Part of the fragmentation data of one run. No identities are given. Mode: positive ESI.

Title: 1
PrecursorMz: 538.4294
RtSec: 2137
mz: [73.0474,89.0614,147.0661,148.0744,207.0354,223.0582,223.0825,265.0152,281.0501,282.0578,283.0417,283.0586,283.2666,326.9785,327.9655,328.9696,343.0128,417.0274,493.4226,505.1220]
intensity: [196,65,459,195,165,103,171,149,999,578,750,309,58,41,311,353,679,140,153,283]

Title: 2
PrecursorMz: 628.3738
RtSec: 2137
mz: [89.0604,133.0831,134.0571,136.0322,177.1105,223.0561,266.9933,308.2950,321.3415,341.0175,355.0715,371.1031,445.1288,516.2454,628.3759]
intensity: [17,64,33,43,114,27,137,97,296,68,350,396,39,125,999]

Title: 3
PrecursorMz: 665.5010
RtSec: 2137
mz: [297.2815,333.2735,493.3489]
intensity: [315,999,811]

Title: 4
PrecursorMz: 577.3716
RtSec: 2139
mz: [425.3214,447.3080,461.3312]
intensity: [120,860,999]

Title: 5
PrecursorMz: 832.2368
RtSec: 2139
mz: [147.0641,207.0334,221.0813,281.0533,355.0538,355.0755,460.9524,832.2358]
intensity: [123,97,25,368,318,191,36,999]

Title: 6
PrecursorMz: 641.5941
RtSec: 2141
mz: [57.0728,80.9455,281.8364,283.2615,284.2608,284.2716,497.3760]
intensity: [53,63,89,999,403,290,140]

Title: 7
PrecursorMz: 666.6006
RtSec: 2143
mz: [227.1976,283.2609,309.2817,666.5987]
intensity: [17,247,156,999]

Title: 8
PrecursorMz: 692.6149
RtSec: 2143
mz: [309.2690,309.2842,692.6180]
intensity: [162,455,999]

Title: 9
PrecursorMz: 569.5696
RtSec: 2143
mz: [88.0729,89.0609,102.0909,133.0871,284.2633,284.2857,284.2947,285.2938,285.3181,311.2793,311.2978,311.3128,312.3040,312.3295,313.3282,331.3401,569.5748]
intensity: [8,18,12,9,42,14,76,108,21,45,67,22,123,44,36,37,999]

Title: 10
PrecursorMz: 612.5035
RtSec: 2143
mz: [73.0482,89.0597,133.0816,147.0619,207.0279,221.0831,222.0735,267.0002,268.0002,269.0045,281.0549,283.0472,355.0513,355.0748,356.0651,357.0650,385.9521,402.9927,579.1081,595.4716,595.5121,612.5119]
intensity: [129,119,144,139,101,293,104,305,174,179,165,306,193,663,662,999,125,260,128,554,224,814]

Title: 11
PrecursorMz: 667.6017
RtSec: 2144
mz: [281.0505,283.2556,283.2730,284.2537,284.2692,284.2845,309.2757,309.2935,310.2821,667.6112]
intensity: [11,201,128,101,17,33,92,81,258,999]

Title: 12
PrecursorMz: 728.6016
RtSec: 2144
mz: [185.0877,283.2575,454.3481,455.3224,483.3395,728.6102]
intensity: [135,42,211,211,163,999]

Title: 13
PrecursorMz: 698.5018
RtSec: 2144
mz: [119.0855,119.0932,311.2884,425.3175]
intensity: [132,264,641,999]

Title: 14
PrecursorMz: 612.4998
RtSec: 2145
mz: [73.0470,221.0818,222.0844,252.9711,265.0190,266.9968,267.9984,268.9933,281.0474,282.0499,283.0477,311.3044,328.2940,328.9648,355.0723,356.0798,357.0643,371.0905,402.9854,417.0535,595.4662,612.4954]
intensity: [61,212,69,79,66,423,101,420,380,93,282,70,100,84,733,193,999,58,93,61,121,243]

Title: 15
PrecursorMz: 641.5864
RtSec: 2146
mz: [283.2614,284.2671,497.3948,641.5930]
intensity: [512,519,22,999]

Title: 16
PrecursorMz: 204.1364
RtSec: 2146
mz: [57.9348,145.0768,146.0900,188.1008,189.1170]
intensity: [105,498,999,756,284]

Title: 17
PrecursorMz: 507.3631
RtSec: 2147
mz: [283.1768,507.3615]
intensity: [21,999]

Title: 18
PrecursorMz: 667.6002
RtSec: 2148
mz: [283.2607,283.2758,284.2631,309.2832,310.2782,310.2977,667.6012]
intensity: [223,31,70,330,163,161,999]

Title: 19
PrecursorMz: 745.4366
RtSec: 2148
mz: [119.0747,119.0868,120.0894,286.1758,564.2967,565.3280,699.3652,700.3489,700.3723,700.3987,745.4427]
intensity: [30,89,45,92,32,65,36,181,619,181,999]

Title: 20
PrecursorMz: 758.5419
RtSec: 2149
mz: [147.0614,207.0285,221.0813,281.0510,326.9676,341.0145,341.0298,355.0604,355.0804,415.0359,503.1112,758.5440]
intensity: [47,83,244,999,122,160,107,145,109,432,173,638]

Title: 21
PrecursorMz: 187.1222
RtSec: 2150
mz: [59.9317,60.9394,87.9372,100.9572,101.9655,116.9528,117.9684,128.9655]
intensity: [848,331,95,999,342,220,147,116]

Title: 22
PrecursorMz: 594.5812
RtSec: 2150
mz: [283.2456,283.2741,338.3414,594.5750]
intensity: [31,94,205,999]

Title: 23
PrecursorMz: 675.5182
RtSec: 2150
mz: [675.3502,675.3896,675.4393,675.4696,675.5210]
intensity: [32,129,151,65,999]

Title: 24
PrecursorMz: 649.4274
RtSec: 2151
mz: [174.0124,265.2743,649.4311]
intensity: [7,16,999]

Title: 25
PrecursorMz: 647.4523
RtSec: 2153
mz: [291.1234,441.2768,441.2916,591.4230]
intensity: [243,999,500,231]

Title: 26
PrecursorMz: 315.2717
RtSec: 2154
mz: [80.9469,82.9456,86.0949,282.0476]
intensity: [999,555,222,201]

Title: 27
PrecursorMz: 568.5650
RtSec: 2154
mz: [88.0752,283.2641,284.2950,302.3065,311.2926,312.3240,330.3351,566.7564,568.5667]
intensity: [6,78,143,14,144,95,13,12,999]

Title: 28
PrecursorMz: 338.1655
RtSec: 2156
mz: [55.0558,57.0759,69.0711,70.0726,81.0669,97.1032,135.1176,163.1451,191.1832,201.0514,233.2298,293.1028,296.3260,303.3098]
intensity: [265,128,375,284,102,111,306,96,364,160,172,999,194,197]

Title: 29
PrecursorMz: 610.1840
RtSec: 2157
mz: [73.0487,147.0648,221.0835,266.9979,281.0509,326.9654,355.0703,384.9541,400.9854,415.0384,577.1314,610.1823]
intensity: [61,64,242,355,280,71,999,40,185,72,46,507]

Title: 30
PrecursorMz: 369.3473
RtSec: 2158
mz: [60.0841,81.0727,147.1208,175.1461,191.1725,369.3515]
intensity: [568,213,258,188,196,999]

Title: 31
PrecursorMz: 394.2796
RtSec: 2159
mz: [71.0892,89.0639,122.0312,149.0234,150.0287,151.0268,152.0299,168.0400,170.0412,184.8862,195.1297,281.1728]
intensity: [46,51,112,671,999,757,605,79,88,110,95,204]

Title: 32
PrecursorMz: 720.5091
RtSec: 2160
mz: [71.0834,132.9824,198.8645,256.8220,283.2650,434.6866,720.5121]
intensity: [11,46,38,86,68,84,999]

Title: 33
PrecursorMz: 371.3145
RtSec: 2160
mz: [55.0572,57.0735,71.0846,73.0490,83.0514,101.0594,111.0433,129.0542,147.0656,178.9631,250.9615,250.9781,265.0244,267.0025,281.0583,355.0660]
intensity: [116,131,78,236,126,377,528,999,126,116,55,156,151,452,223,272]

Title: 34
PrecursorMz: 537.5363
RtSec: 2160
mz: [73.0481,148.0665,208.0349,221.0742,222.0889,265.0284,281.0558,281.2878,282.0511,282.2787,282.3109,299.3081,299.3162,327.9662,416.0419,504.1006,504.1227,537.5284]
intensity: [58,139,45,62,77,85,453,348,332,999,52,134,108,188,170,140,175,651]

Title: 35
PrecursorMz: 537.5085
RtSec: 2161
mz: [73.0516,147.0646,148.0695,223.0589,265.0199,266.0195,281.0497,281.2991,282.0443,282.0562,282.2774,299.3085,300.0650,327.9596,342.0245,415.0509,416.0437,504.1039,504.1191]
intensity: [45,83,60,44,55,49,384,323,97,191,999,214,51,218,89,71,156,120,51]

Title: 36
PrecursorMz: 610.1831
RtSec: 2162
mz: [73.0481,147.0653,221.0826,265.0208,266.9981,281.0498,326.9661,355.0698,371.0984,384.9492,400.9863,415.0374,610.1839]
intensity: [82,103,272,52,411,353,93,999,43,59,237,87,521]

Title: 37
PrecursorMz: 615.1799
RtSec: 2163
mz: [73.0521,150.0641,222.0815,223.0796,268.0018,268.9991,283.0478,284.0395,356.0561,357.0691,358.0615,358.0855,359.0797,360.0677,419.0356]
intensity: [77,111,270,135,395,396,203,76,228,456,999,114,114,401,62]

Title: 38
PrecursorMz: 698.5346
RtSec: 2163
mz: [311.2946,425.3440,681.4928,681.5190,681.5444]
intensity: [999,91,87,116,87]

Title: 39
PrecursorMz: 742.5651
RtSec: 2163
mz: [311.2961,551.5140,725.5302]
intensity: [999,118,135]

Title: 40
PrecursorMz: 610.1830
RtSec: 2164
mz: [73.0487,147.0654,221.0844,250.9658,265.0179,266.9994,281.0507,326.9658,355.0713,371.1034,384.9492,400.9834,415.0345,489.0562,610.1851]
intensity: [80,92,255,49,58,435,362,108,999,46,42,255,103,60,539]

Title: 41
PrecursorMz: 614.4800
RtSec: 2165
mz: [73.0494,147.0634,224.0744,267.0079,268.0048,268.9969,270.0102,282.0504,283.0435,283.0571,285.0450,329.9597,355.0734,356.0645,357.0636,358.0758,359.0642,402.9801,404.9976,418.0446,493.0421,612.2318]
intensity: [82,80,88,96,72,314,97,111,223,136,75,134,195,139,999,474,489,178,119,362,131,109]

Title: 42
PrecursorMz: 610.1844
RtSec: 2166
mz: [73.0484,147.0649,221.0842,250.9653,265.0211,266.9999,281.0512,326.9646,355.0701,371.1017,384.9529,400.9867,415.0359,489.0547,610.1828]
intensity: [83,114,314,49,57,497,378,104,999,58,56,219,104,66,522]

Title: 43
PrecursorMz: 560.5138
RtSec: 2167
mz: [80.9440,269.2493,560.5101]
intensity: [32,135,999]

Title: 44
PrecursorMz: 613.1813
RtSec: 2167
mz: [73.0472,147.0667,148.0633,207.0379,221.0832,223.0859,266.9975,267.9974,268.9930,269.9906,281.0471,282.0457,283.0483,328.9660,355.0679,356.0732,357.0667,358.0679,402.9780,403.9810,418.0316,613.1804]
intensity: [73,79,72,70,151,113,178,228,200,120,101,143,183,63,213,502,603,585,170,257,74,999]

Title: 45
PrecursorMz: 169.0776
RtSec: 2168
mz: [115.0550,169.0749]
intensity: [392,999]

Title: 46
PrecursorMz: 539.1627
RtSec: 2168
mz: [147.0628,148.0719,207.0258,208.0302,248.9805,266.0147,268.0245,281.0489,281.0659,282.0481,283.0515,284.0446,284.0619,326.9706,327.9527,328.9690,329.9751,344.0247,417.0324,506.1012,506.1290,522.1429]
intensity: [294,266,381,350,268,317,239,748,163,816,999,714,471,263,396,198,309,180,397,300,382,166]

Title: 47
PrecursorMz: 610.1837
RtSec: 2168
mz: [73.0493,147.0671,207.0308,221.0834,250.9689,265.0226,267.0000,281.0515,326.9650,355.0706,371.1025,384.9510,400.9836,415.0333,489.0502,577.1276,610.1840]
intensity: [101,109,48,273,48,48,495,369,102,999,51,56,229,111,48,45,548]

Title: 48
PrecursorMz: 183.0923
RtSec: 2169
mz: [56.9450,62.9686,63.0263,80.9688,80.9768,85.0069,96.9380,97.9690,98.9858,115.0534,127.0566,140.0468,168.0647,181.0796,183.0912]
intensity: [92,19,29,66,93,34,48,60,301,402,27,229,229,65,999]

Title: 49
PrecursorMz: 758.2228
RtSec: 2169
mz: [147.0591,207.0344,221.0792,248.9824,281.0517,326.9512,326.9758,341.0148,355.0668,415.0224,415.0417,429.0690,429.0811,429.0931,503.0968]
intensity: [130,62,191,90,999,232,77,514,430,58,145,74,44,325,944]

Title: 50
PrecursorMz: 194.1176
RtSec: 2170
mz: [50.0207,51.0309,53.0429,58.0671,77.0391,79.0572,107.0502,135.0424,152.0607]
intensity: [48,49,83,208,407,142,940,999,84]

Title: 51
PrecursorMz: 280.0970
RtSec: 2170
mz: [66.0392,77.0433,78.0428,95.0025,121.0269,122.0314,149.0221,150.0252,155.0832,172.0365,173.0510,174.0576,184.0340,201.0441,201.0593,202.0498,280.0963]
intensity: [39,42,53,47,236,146,953,826,112,173,47,111,65,296,51,864,999]

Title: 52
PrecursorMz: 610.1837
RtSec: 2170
mz: [73.0490,147.0648,207.0316,221.0840,250.9646,265.0216,266.9991,281.0509,326.9638,355.0690,371.0988,384.9569,400.9846,415.0340,489.0558,577.1257,610.1803]
intensity: [95,112,45,310,53,61,486,404,87,999,48,59,266,109,74,43,500]

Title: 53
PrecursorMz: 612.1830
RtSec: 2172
mz: [73.0485,147.0673,221.0839,222.0845,223.0806,266.9969,268.0035,268.9950,281.0502,282.0501,283.0471,326.9670,328.9647,355.0693,356.0712,357.0682,400.9858,401.9834,402.9833,417.0286,579.1285,612.1852]
intensity: [98,107,224,66,80,372,164,283,278,78,191,68,57,601,305,999,75,88,192,94,83,904]

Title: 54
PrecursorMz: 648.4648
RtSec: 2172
mz: [235.0534,291.1269,441.3128,442.2969,592.3633,592.3874,648.4667]
intensity: [41,114,112,28,65,33,999]

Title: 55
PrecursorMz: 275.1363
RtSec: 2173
mz: [58.0773,70.0658,106.0877,130.0802,174.0598,201.0487,202.0480,202.0589,231.2619,275.1338]
intensity: [127,452,257,47,274,999,591,236,63,276]

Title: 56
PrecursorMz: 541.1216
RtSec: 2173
mz: [284.0562,285.0569,329.9736,420.0379,508.0930,541.1285]
intensity: [165,265,36,40,265,999]

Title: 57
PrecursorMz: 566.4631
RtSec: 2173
mz: [310.3264,311.2854,311.3022,549.4304,566.4716]
intensity: [82,999,472,163,443]

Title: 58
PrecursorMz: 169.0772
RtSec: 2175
mz: [89.0422,115.0533,115.0637,169.0756]
intensity: [42,111,64,999]

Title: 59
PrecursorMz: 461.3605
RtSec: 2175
mz: [107.0850,119.0848,120.0879,135.0788,135.0836,136.0881,149.0245,311.2946]
intensity: [118,349,325,53,119,120,999,161]

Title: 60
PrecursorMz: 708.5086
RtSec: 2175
mz: [383.1312,439.2003,495.2686,551.3173,551.3401,551.3629,607.3933,663.3959,663.4469,663.4822,708.5031]
intensity: [132,236,852,528,79,53,999,87,900,58,270]

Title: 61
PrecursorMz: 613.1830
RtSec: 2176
mz: [73.0483,221.0840,222.0805,223.0858,266.9981,267.9966,268.9912,269.9987,281.0486,282.0538,283.0513,284.0474,355.0665,356.0731,357.0701,358.0686,401.9808,402.9750,403.9899,492.0699,580.1518,613.1824]
intensity: [86,173,119,94,203,207,235,180,120,155,213,100,166,562,548,647,136,165,237,103,107,999]

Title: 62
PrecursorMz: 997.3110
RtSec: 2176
mz: [73.0491,147.0640,148.0643,207.0355,281.0435,282.0345,341.0211,342.0147,355.0515,355.0726,356.0652,356.0815,371.0912,371.1112,372.1029,429.0799,429.0999,430.0865,445.1259,445.1439,446.1067,997.3257]
intensity: [212,86,115,68,397,79,983,591,468,999,380,89,228,522,616,74,392,393,624,100,475,859]

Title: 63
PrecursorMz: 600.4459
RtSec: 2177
mz: [95.0906,133.0880,327.1865,425.3210,453.3567]
intensity: [80,47,148,379,999]

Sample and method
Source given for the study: vinegar
Acquired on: Agilent 5977B,  TripleTOF5600
Material: commercial vinegar
Data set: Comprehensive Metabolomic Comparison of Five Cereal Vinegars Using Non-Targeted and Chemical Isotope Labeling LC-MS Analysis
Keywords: GC-MS, LC-MS
